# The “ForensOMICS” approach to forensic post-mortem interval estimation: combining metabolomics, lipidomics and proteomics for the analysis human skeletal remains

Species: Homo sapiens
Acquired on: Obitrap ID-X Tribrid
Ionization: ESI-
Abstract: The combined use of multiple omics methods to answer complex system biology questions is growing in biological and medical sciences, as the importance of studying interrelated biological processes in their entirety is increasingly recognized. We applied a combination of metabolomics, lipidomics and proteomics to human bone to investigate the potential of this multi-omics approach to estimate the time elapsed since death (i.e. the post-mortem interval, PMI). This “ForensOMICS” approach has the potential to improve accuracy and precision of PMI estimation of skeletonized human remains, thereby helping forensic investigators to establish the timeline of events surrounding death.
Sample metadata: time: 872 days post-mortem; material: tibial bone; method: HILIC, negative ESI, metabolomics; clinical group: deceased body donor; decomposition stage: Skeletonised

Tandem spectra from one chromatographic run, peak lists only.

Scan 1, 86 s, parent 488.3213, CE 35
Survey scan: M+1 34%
218.769 / 999
284.803 / 933
297.270 / 897
393.713 / 835
457.912 / 807

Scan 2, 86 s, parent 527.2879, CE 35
169.093 / 135
186.929 / 599
254.916 / 934
269.246 / 148
322.842 / 252
322.903 / 600
390.892 / 171
391.232 / 999
412.878 / 207
481.284 / 350
509.827 / 151

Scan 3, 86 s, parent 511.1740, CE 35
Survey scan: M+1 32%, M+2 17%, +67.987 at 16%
73.925 / 82
102.956 / 263
110.082 / 95
122.910 / 101
174.817 / 112
225.998 / 154
228.014 / 130
238.931 / 131
315.061 / 210
333.072 / 999
465.168 / 684

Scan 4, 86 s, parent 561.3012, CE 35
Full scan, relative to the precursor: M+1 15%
351.826 / 961
392.010 / 869
423.474 / 999
428.853 / 859
463.238 / 945
500.914 / 965
540.706 / 832

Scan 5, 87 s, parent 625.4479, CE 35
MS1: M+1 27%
221.154 / 728
236.104 / 742
236.934 / 381
293.175 / 999
367.338 / 433
447.159 / 444
478.102 / 426
591.280 / 378
606.681 / 400

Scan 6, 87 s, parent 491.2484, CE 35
100.933 / 999
115.920 / 586
158.975 / 944
262.962 / 84
331.267 / 134
372.866 / 80
401.320 / 80
445.351 / 101

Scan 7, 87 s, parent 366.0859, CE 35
72.918 / 519
75.974 / 506
163.093 / 493
200.039 / 460
314.156 / 589
320.983 / 624
322.096 / 671
366.086 / 999

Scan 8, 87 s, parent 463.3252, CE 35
86.005 / 763
165.055 / 701
188.921 / 864
211.097 / 870
407.939 / 999
432.828 / 753
435.837 / 934

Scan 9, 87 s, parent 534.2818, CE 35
132.827 / 953
165.897 / 840
169.956 / 779
176.960 / 999
181.095 / 830
193.871 / 967
200.972 / 781
203.146 / 845
205.953 / 879
318.092 / 809
354.853 / 838
385.471 / 930

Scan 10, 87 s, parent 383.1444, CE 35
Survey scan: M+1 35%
84.009 / 999
121.040 / 764
139.055 / 857
234.017 / 861
276.221 / 833

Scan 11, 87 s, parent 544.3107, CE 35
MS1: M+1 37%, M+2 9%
74.707 / 198
78.869 / 207
88.342 / 185
147.285 / 248
147.294 / 367
147.304 / 308
147.313 / 999
147.322 / 431
147.331 / 369
173.401 / 629
173.411 / 843
182.494 / 219
185.407 / 213
482.297 / 574
500.305 / 944
533.086 / 253

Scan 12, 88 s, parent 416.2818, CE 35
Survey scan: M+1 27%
73.905 / 280
84.009 / 999
118.156 / 301
122.965 / 280
164.874 / 292

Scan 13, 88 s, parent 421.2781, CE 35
89.024 / 999
89.104 / 56
104.905 / 44
120.977 / 52
121.029 / 54
148.956 / 118
175.137 / 53
207.792 / 57
211.779 / 51
357.282 / 169
393.829 / 60

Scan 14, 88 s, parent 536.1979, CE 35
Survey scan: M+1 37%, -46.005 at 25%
77.995 / 173
158.975 / 204
170.217 / 198
182.894 / 226
225.999 / 501
318.302 / 208
358.095 / 999
490.192 / 563

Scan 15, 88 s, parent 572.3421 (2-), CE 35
147.293 / 285
147.301 / 387
147.310 / 760
147.320 / 336
147.329 / 310
147.338 / 241
153.595 / 179
173.400 / 406
173.409 / 920
185.056 / 169
199.761 / 195
254.867 / 176
260.445 / 189
303.895 / 213
324.218 / 176
342.120 / 175
374.450 / 207
382.473 / 176
413.810 / 171
480.295 / 553
526.337 / 999
883.350 / 211

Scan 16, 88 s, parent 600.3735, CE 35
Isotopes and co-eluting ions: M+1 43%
104.958 / 544
104.963 / 667
104.967 / 664
139.909 / 533
152.827 / 538
191.945 / 617
215.157 / 497
237.893 / 565
264.084 / 626
285.286 / 504
447.750 / 611
526.337 / 677
554.368 / 999

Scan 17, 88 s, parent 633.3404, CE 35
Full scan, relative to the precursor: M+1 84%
104.072 / 999
119.151 / 855
194.791 / 979
505.674 / 935

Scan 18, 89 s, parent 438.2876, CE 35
113.914 / 943
124.147 / 856
234.231 / 930
265.318 / 999
287.317 / 839
298.370 / 892

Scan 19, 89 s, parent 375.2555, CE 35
64.259 / 136
65.114 / 129
67.156 / 139
92.406 / 137
102.956 / 541
104.946 / 127
109.888 / 137
122.422 / 164
147.295 / 260
147.305 / 251
147.314 / 531
147.323 / 227
147.332 / 209
147.341 / 179
147.359 / 144
147.367 / 164
173.405 / 999
301.621 / 147
341.618 / 159

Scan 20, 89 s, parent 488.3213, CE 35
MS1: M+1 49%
102.061 / 838
177.887 / 901
412.346 / 852
434.951 / 999
442.004 / 973

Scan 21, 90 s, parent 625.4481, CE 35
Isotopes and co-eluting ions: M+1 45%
82.026 / 234
117.916 / 195
220.146 / 357
221.154 / 945
236.104 / 674
293.174 / 999
315.062 / 416
326.368 / 238
327.000 / 246
327.832 / 232
332.291 / 203
414.412 / 247
429.154 / 237
429.917 / 245
442.767 / 243

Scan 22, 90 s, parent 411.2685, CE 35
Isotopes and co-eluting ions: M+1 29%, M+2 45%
99.884 / 786
104.914 / 827
152.918 / 764
180.841 / 836
270.164 / 999
333.782 / 958
359.221 / 837

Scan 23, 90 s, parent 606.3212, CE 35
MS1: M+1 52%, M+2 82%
94.113 / 877
94.117 / 999
165.062 / 887
216.220 / 963
235.910 / 855
281.227 / 911
293.266 / 909

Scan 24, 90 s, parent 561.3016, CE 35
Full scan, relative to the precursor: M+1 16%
87.959 / 756
99.088 / 721
104.930 / 831
104.934 / 732
119.993 / 741
121.924 / 709
145.040 / 999
148.000 / 976
160.177 / 807
242.724 / 956
446.928 / 799
505.596 / 809

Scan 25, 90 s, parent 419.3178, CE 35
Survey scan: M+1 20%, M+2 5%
85.006 / 82
89.024 / 999
119.141 / 72
128.057 / 72
141.046 / 90
339.295 / 69
357.281 / 494
375.272 / 145

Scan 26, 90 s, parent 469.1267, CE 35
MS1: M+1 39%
104.931 / 270
104.959 / 249
200.004 / 259
260.718 / 265
292.185 / 283
333.072 / 835
350.215 / 356
423.122 / 999

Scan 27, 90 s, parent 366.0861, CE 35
143.120 / 807
232.025 / 766
294.100 / 999
316.780 / 762
322.096 / 800

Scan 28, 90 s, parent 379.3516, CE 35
85.978 / 174
146.961 / 276
174.955 / 999
370.895 / 152

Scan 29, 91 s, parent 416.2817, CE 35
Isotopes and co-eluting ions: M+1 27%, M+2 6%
84.009 / 999
86.929 / 413
93.003 / 384
112.985 / 574
117.019 / 545
132.177 / 413
242.883 / 537
408.286 / 461

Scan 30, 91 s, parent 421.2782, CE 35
89.024 / 999
183.164 / 166
207.059 / 227
214.157 / 211
216.220 / 178
311.802 / 196
348.305 / 189
351.730 / 187
357.280 / 538
369.409 / 221
375.276 / 271

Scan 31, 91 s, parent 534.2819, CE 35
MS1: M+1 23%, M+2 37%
74.057 / 727
202.238 / 779
307.751 / 801
333.178 / 710
339.994 / 805
455.463 / 814
498.308 / 999
529.693 / 850

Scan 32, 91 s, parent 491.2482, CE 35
100.933 / 999
104.923 / 194
112.985 / 459
115.920 / 409
158.975 / 947

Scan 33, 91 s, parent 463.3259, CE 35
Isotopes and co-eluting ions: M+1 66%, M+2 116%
69.951 / 477
122.868 / 379
145.924 / 451
156.171 / 444
356.280 / 999
392.481 / 514
440.893 / 448
463.325 / 554

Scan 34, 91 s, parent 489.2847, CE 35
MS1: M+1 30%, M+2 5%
68.995 / 307
112.985 / 999
141.827 / 27
160.180 / 27
197.081 / 27
203.785 / 28
257.751 / 33
298.357 / 29
441.398 / 31

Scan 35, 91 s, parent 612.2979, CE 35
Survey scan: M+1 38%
112.985 / 999
278.120 / 152
358.225 / 154
426.351 / 140
523.380 / 138
590.016 / 160

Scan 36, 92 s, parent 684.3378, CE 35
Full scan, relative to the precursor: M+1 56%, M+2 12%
104.905 / 122
112.985 / 999
133.836 / 99
184.123 / 84
240.851 / 107
287.124 / 93
455.171 / 100
516.311 / 102

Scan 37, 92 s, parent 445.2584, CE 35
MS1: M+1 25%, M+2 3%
68.995 / 411
112.985 / 999
113.988 / 76

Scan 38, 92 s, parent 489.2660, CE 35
68.995 / 325
112.985 / 999
193.872 / 30
220.987 / 35
320.312 / 36
328.767 / 29
428.452 / 31

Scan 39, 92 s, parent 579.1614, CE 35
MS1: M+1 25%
110.141 / 251
112.985 / 999
119.108 / 272
411.148 / 340

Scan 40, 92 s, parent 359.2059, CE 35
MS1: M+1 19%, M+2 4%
68.995 / 249
69.023 / 74
108.049 / 73
112.985 / 733
115.076 / 77
125.096 / 407
145.086 / 260
171.102 / 275
171.928 / 81
185.117 / 75
187.097 / 999
191.946 / 80
199.133 / 125
201.111 / 120
217.107 / 370
225.112 / 185
243.123 / 208
297.205 / 160
359.206 / 303

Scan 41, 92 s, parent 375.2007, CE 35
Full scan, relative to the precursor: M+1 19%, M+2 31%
64.936 / 160
67.913 / 199
68.995 / 330
79.957 / 247
91.865 / 146
96.960 / 333
112.985 / 789
115.076 / 248
125.097 / 631
144.853 / 172
187.097 / 999
197.117 / 452
251.101 / 174
259.118 / 310
261.133 / 314
298.737 / 159
375.205 / 230

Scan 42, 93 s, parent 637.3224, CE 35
112.985 / 999
113.155 / 291
146.824 / 239
147.995 / 260
243.903 / 261
280.721 / 254
342.405 / 264

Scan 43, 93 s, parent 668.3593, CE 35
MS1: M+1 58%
88.036 / 325
92.117 / 413
112.985 / 999
135.909 / 358
228.808 / 362
246.765 / 316
355.392 / 347
380.180 / 373
387.338 / 350

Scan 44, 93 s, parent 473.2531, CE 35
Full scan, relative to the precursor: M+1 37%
68.995 / 298
112.985 / 999
187.097 / 68
243.122 / 47
259.272 / 46
320.808 / 42
334.999 / 43
342.034 / 51
359.207 / 63
374.266 / 48
387.057 / 41
454.028 / 39
467.102 / 44

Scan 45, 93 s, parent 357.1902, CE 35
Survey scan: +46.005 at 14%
68.995 / 440
112.985 / 999
142.172 / 53
187.097 / 107
243.122 / 112
357.191 / 101

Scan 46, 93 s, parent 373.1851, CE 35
68.995 / 364
81.885 / 173
88.031 / 146
96.065 / 154
112.985 / 999
171.102 / 198
187.096 / 179
207.033 / 168
218.872 / 164

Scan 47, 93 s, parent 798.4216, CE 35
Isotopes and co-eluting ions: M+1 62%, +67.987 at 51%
92.071 / 472
173.901 / 881
209.973 / 806
210.085 / 835
335.957 / 999
384.262 / 983
396.839 / 968
621.284 / 969

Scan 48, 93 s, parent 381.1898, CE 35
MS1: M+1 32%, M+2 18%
72.947 / 321
90.970 / 326
112.985 / 641
141.023 / 333
185.236 / 350
218.986 / 339
251.140 / 359
275.201 / 440
312.040 / 328
314.083 / 284
319.190 / 365
374.411 / 318
381.191 / 999

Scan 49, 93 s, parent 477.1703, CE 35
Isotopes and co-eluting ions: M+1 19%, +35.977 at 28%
158.945 / 116
171.101 / 143
203.033 / 133
206.942 / 115
274.094 / 195
435.982 / 123
461.761 / 127
477.170 / 999

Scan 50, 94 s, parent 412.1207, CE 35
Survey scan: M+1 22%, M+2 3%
68.018 / 35
68.995 / 377
112.985 / 999
140.063 / 42
221.757 / 43
271.796 / 38

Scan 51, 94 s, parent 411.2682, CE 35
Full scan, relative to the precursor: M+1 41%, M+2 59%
68.995 / 317
96.859 / 238
112.985 / 999
336.304 / 247
365.411 / 212

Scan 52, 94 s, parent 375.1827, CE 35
68.995 / 237
75.872 / 114
79.957 / 291
96.960 / 260
105.005 / 104
112.985 / 524
125.096 / 467
169.123 / 113
171.101 / 163
187.096 / 999
197.117 / 176
259.118 / 165
261.132 / 223
375.182 / 706

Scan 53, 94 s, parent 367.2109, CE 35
112.985 / 833
245.188 / 259
279.232 / 245
292.103 / 237
305.211 / 260
329.233 / 310
335.014 / 199
367.211 / 999

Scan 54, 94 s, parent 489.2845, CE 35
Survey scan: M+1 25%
68.995 / 298
79.925 / 29
96.873 / 32
104.945 / 40
112.985 / 999
139.134 / 32
172.002 / 41

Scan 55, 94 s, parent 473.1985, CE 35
68.995 / 361
112.985 / 999
155.888 / 46
161.149 / 42
187.096 / 78
242.989 / 38
359.206 / 183
362.196 / 42
364.133 / 39

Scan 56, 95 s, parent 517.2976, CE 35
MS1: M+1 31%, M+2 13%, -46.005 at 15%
82.998 / 112
85.003 / 121
112.985 / 999
113.988 / 112
315.914 / 118
407.857 / 132
440.658 / 122

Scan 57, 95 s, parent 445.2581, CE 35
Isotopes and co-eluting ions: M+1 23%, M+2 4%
68.995 / 393
112.985 / 999
173.406 / 21

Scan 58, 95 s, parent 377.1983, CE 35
67.076 / 53
69.955 / 51
96.959 / 211
104.897 / 49
110.974 / 48
112.985 / 137
173.038 / 57
210.173 / 49
218.984 / 120
246.044 / 61
267.061 / 58
292.981 / 102
295.227 / 117
297.242 / 117
341.196 / 107
377.198 / 999

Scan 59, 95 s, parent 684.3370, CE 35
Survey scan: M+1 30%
87.036 / 126
104.884 / 190
112.110 / 145
112.985 / 999
239.833 / 144
260.116 / 120
324.731 / 139
344.367 / 144
362.961 / 136
404.711 / 124

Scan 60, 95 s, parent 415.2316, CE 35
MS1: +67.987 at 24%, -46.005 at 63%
68.995 / 351
104.881 / 224
112.985 / 999
171.102 / 310
187.097 / 372
207.102 / 186
214.183 / 182
225.112 / 221
267.247 / 166
